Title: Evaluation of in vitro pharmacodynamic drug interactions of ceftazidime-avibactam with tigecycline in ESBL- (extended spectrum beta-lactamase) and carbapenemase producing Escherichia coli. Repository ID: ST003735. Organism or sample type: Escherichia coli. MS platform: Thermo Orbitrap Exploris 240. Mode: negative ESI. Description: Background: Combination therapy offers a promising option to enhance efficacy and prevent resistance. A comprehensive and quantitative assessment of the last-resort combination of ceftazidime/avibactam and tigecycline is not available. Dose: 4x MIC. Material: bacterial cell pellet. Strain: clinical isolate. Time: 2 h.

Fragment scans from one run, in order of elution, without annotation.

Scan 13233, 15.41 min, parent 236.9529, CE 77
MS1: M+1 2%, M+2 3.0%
     peak_mz           RA
     99.9259           43
    116.9287          100
    136.9319            6
    218.8613            9

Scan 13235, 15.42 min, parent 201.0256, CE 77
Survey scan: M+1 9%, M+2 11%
     peak_mz           RA
     58.8650            5
     59.0139          100
     61.9680            4
     66.5013            5
    157.0364            8

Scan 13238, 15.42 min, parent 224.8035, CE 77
     peak_mz           RA
     78.7803           15
     87.3790           18
    114.9883           20
    126.9055           70
    224.8048          100

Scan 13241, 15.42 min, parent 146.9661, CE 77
     peak_mz           RA
     61.9884          100

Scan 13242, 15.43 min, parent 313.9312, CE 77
     peak_mz           RA
     61.9884          100
    113.0650           10
    255.2286           11
    301.2217           11

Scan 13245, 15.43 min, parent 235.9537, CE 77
     peak_mz           RA
     59.0141          100
     59.3022           35
     61.9886           64
     63.6513           35
     70.1468           39
    153.5960           35

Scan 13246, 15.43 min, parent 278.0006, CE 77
     peak_mz           RA
     61.9886          100
     76.2847           70
     77.3859           73
    156.2488           70
    178.9852           91
    261.5668           83

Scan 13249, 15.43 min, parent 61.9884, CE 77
     peak_mz           RA
     45.9935            7
     61.9884          100

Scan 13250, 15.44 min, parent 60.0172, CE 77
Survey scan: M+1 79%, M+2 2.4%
     peak_mz           RA
     60.0173          100

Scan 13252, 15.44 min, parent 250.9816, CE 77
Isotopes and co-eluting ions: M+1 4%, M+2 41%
     peak_mz           RA
     94.9416           82
    126.9904           82
    142.8402          100

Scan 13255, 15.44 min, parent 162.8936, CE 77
     peak_mz           RA
     55.2570           17
     78.6697           14
     82.4715           16
     84.7428           17
    145.8920           19
    162.8936          100

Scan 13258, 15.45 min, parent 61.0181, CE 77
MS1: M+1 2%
     peak_mz           RA
     61.0181          100

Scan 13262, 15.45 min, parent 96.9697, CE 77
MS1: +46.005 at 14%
     peak_mz           RA
     78.9591          100
     96.9692           35

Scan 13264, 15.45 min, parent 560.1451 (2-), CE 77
     peak_mz           RA
    165.3978           75
    358.7607          100
    528.2642           88
    599.0455           97
    843.6893          100

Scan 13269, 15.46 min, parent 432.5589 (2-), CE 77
     peak_mz           RA
    105.4642          100
    227.2473          100

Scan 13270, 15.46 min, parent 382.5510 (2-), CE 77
     peak_mz           RA
     96.9696           28
    101.2889           26
    104.2604           20
    134.0467          100
    158.9258           45
    285.3434           21
    339.0763           45

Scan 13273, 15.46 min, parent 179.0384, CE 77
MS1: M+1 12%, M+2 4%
     peak_mz           RA
     44.0520           44
     62.0565           44
     69.0250           48
    136.0991          100

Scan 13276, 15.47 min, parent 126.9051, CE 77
     peak_mz           RA
     44.9983            5
     59.0140            1
    126.9052          100

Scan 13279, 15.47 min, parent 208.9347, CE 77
     peak_mz           RA
     63.8163           85
     67.3742           85
     69.6968           82
     77.8460           97
    120.1579           92
    168.6610          100
    198.3140           88

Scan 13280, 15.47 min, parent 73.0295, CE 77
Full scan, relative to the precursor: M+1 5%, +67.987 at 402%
     peak_mz           RA
     42.6806            6
     73.0296          100

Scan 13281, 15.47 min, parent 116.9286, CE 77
     peak_mz           RA
     73.0296            9
     99.9260           36
    116.9287          100

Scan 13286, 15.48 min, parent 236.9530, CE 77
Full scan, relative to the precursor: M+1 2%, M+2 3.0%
     peak_mz           RA
     94.8739            5
     99.9258           34
    116.9287          100
    141.8914            6

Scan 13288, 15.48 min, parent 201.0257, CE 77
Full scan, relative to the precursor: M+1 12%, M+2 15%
     peak_mz           RA
     55.1670            5
     59.0139          100
     78.7352            7
     81.0550            5
     94.8250            5
    157.0362            6

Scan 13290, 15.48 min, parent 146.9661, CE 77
     peak_mz           RA
     43.8867            5
     45.9935            5
     56.5311            6
     61.6261            5
     61.9885          100
     66.7374            5
     74.4008            5

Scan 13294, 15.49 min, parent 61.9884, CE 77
     peak_mz           RA
     45.9935            6
     61.9884          100

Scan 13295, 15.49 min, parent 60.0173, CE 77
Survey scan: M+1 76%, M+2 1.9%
     peak_mz           RA
     60.0173          100

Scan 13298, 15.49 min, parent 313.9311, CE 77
     peak_mz           RA
     54.2809           13
     61.9884          100
     66.0093           14
    136.4868           12

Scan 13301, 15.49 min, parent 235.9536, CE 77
     peak_mz           RA
     54.9512           37
     59.0140          100
    120.9155           43
    122.3013           41

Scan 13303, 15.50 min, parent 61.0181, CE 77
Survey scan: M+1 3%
     peak_mz           RA
     60.9932            1
     61.0181          100

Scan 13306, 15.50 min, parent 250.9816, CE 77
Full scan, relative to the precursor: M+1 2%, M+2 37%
     peak_mz           RA
     55.1627           76
     78.4636          100
     80.3114           74
     82.3591           70
    108.1106           77
    113.7211           85
    161.5664           78
    213.5643           76
